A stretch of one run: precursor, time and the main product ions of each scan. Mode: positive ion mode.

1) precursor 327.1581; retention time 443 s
VS above 70% of base peak: 327.162
M 10-30%: 217.047,239.076,271.101
W below 10%: 157.103,162.097,187.052,227.071,229.138,231.069,237.830,253.087,259.094,260.918,263.919,270.921,273.918,282.810,286.110,297.111,298.113,325.026

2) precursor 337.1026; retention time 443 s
VS above 70% of base peak: 337.105
M 10-30%: 190.031,195.050,229.983,292.159,314.922
W below 10%: 214.992,234.886,244.292,261.852,266.089,269.099,270.951,277.106,284.056,296.869,297.135,306.909,311.111,323.779,324.123,335.225

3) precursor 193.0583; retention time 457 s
VS above 70% of base peak: 152.031,184.057,193.059
S 30-70%: 135.045,152.117,161.035,169.046,170.043,178.185,178.992,179.046,181.116,190.063
M 10-30%: 133.041,142.081,170.957,185.082

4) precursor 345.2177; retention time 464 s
VS above 70% of base peak: 345.220
S 30-70%: 233.089
M 10-30%: 120.967,163.077
W below 10%: 81.030,138.981,164.083,184.073,187.041,193.926,194.900,204.886,233.007,251.099,295.899,299.960,302.133,304.182,310.882,321.160,323.162,334.103

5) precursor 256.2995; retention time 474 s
VS above 70% of base peak: 227.073,229.053,234.941,252.953
S 30-70%: 158.927,202.020,205.050,217.086,224.042,224.942,230.059
M 10-30%: 156.103,159.052,189.052,201.052,209.946,213.058,223.039,229.082,232.034,235.939,244.075

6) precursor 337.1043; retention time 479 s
VS above 70% of base peak: 337.103
M 10-30%: 315.112
W below 10%: 79.050,119.080,198.042,237.025,239.068,247.085,259.023,260.932,262.940,264.036,269.075,271.863,275.053,282.086,291.020,308.090,308.906,319.052,320.899,333.905

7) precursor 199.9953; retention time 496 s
VS above 70% of base peak: 199.993
S 30-70%: 97.069,99.985,125.007,159.047,174.971,176.001,176.968,177.056,185.048,191.041,191.925,193.983,194.988
M 10-30%: 184.050

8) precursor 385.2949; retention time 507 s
VS above 70% of base peak: 385.293
W below 10%: 117.998,134.941,163.059,261.064,262.877,267.078,286.059,297.898,328.388,331.028,332.704,334.876,336.860,336.896,346.120,348.894,361.061,366.084,375.693,379.073,382.931

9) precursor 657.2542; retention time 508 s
VS above 70% of base peak: 597.236,657.259
S 30-70%: 569.241
M 10-30%: 441.204,481.152,570.241,598.252,599.238,600.233,630.269
W below 10%: 342.856,439.145,455.172,468.175,483.163,495.196,515.197,601.250,602.271,619.268,629.253,654.508

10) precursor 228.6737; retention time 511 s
VS above 70% of base peak: 175.041,207.144,213.054
S 30-70%: 159.046,171.051,171.096,186.073,187.040,214.064
M 10-30%: 93.004,155.076,158.076,164.041,170.097,185.051,186.033,186.950,187.073,201.058,201.096,204.956,205.062

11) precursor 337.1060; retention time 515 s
VS above 70% of base peak: 337.105
M 10-30%: 269.911,308.906,310.896,321.384
W below 10%: 104.109,218.993,234.105,252.153,265.915,272.977,283.355,288.896,290.881,296.085,309.175,309.914,315.083,317.036,327.186,332.684,335.151

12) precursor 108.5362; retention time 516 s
VS above 70% of base peak: 87.004
S 30-70%: 96.011,98.014

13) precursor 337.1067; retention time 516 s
VS above 70% of base peak: 337.106
M 10-30%: 326.961
W below 10%: 85.102,170.012,188.109,195.059,230.040,230.111,288.872,288.993,290.884,291.102,295.220,296.324,301.897,308.905,312.937,314.835,316.928,323.244,332.979,333.082

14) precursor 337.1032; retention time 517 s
VS above 70% of base peak: 126.018,252.947,269.084,287.087,300.895,303.106,322.896,330.111,335.049
S 30-70%: 116.994,119.083,203.069,210.945,212.973,229.091,294.916,298.850,307.999,317.012,330.919,331.899,335.297

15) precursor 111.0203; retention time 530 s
VS above 70% of base peak: 87.002
S 30-70%: 97.012,106.012
M 10-30%: 96.006,98.007,99.011,100.003

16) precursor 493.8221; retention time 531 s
VS above 70% of base peak: 493.822
W below 10%: 108.052,243.153,248.142,250.163,273.141,273.891,275.140,282.181,301.898,317.204,353.370,365.851,407.216,423.278,437.458,450.787,451.231,453.254,473.318,484.808,492.289

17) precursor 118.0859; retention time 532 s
VS above 70% of base peak: 118.086
M 10-30%: 117.954,118.124
W below 10%: 117.976

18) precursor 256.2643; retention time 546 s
VS above 70% of base peak: 102.088,229.051,252.947
S 30-70%: 189.055,217.048,229.015
M 10-30%: 95.086,111.080,118.092,142.080,144.140,164.045,181.062,203.037,215.067,219.062,222.942,224.150,227.070,230.052,241.088,243.065

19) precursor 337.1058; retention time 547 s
VS above 70% of base peak: 337.106
M 10-30%: 85.019,266.950,290.130,290.902,293.938,306.115,331.305,332.874
W below 10%: 132.890,136.121,195.049,205.051,215.929,224.170,248.866,266.923,291.907,291.969,303.111,324.899,335.159

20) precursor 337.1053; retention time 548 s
VS above 70% of base peak: 337.109
M 10-30%: 190.094,229.090,286.758,290.896,301.994,308.902,315.113
W below 10%: 101.097,219.008,255.882,263.098,278.278,293.990,300.901,309.910,310.832,312.067,321.022,322.876,333.071,335.124

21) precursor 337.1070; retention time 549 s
VS above 70% of base peak: 337.102
M 10-30%: 180.016,195.908,228.046,260.093,290.893,307.892,322.083
W below 10%: 116.005,182.938,206.931,217.127,232.922,235.087,259.098,266.905,276.888,289.046,308.907,312.909,316.033

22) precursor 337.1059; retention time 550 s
VS above 70% of base peak: 337.107
M 10-30%: 231.211,303.890,308.909,312.015,326.916,331.959
W below 10%: 174.107,215.007,223.030,230.090,244.092,257.892,268.951,294.905,308.175,310.924,312.835,326.199

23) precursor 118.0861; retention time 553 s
VS above 70% of base peak: 118.085
W below 10%: 104.026

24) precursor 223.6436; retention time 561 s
VS above 70% of base peak: 149.014,212.140
S 30-70%: 167.024,203.132
M 10-30%: 137.012,159.039,170.968,176.976,177.053,199.994,200.974,212.083,212.954
W below 10%: 85.101,125.131,135.118,138.104,161.969,177.978,188.980,215.065,221.155

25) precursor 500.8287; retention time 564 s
VS above 70% of base peak: 500.831
W below 10%: 227.130,302.696,313.194,317.207,317.707,319.996,331.696,345.225,351.232,365.405,374.252,421.040,426.242,430.230,430.790,434.810,436.855,459.510,465.771,479.200,479.556

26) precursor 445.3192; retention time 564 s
VS above 70% of base peak: 241.217
M 10-30%: 242.222,245.136,398.867,399.809,420.831,427.303,429.352,443.343
W below 10%: 133.929,141.092,147.064,331.682,345.836,354.878,393.661,394.889,409.024,417.481,422.710,428.306,439.369

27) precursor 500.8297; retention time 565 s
VS above 70% of base peak: 500.830
W below 10%: 297.179,297.699,316.708,317.208,322.193,322.710,335.709,352.904,373.745,386.738,406.784,430.286,430.789,433.819,434.917,481.689,486.838,487.340,490.022,493.352,493.840

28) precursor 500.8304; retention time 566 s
VS above 70% of base peak: 500.830
M 10-30%: 308.193,335.143,345.213,422.874,450.317
W below 10%: 123.116,191.202,282.160,317.697,359.863,376.849,395.167,398.851,401.771,419.948,430.281,436.518,440.820,441.238,449.280,464.832

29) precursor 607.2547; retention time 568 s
VS above 70% of base peak: 607.253
S 30-70%: 547.233
M 10-30%: 474.245,475.217,475.245,548.254
W below 10%: 174.876,303.839,342.951,358.099,379.872,380.853,401.815,431.229,446.256,447.232,463.214,475.741,476.202,500.130,502.234,511.871

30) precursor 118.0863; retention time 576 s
VS above 70% of base peak: 118.085
W below 10%: 76.933

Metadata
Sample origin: Citrus sinensis
Instrument: maXis 4G
Study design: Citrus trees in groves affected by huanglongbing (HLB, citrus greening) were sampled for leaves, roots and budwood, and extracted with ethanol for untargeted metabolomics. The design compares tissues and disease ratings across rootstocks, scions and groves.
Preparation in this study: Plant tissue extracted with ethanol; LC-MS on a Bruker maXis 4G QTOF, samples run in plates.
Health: Sick
Material: Budwood
Hlb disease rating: 4.5
Genotype: rootstock: Sour Orange
Strain: Parson Brown
Data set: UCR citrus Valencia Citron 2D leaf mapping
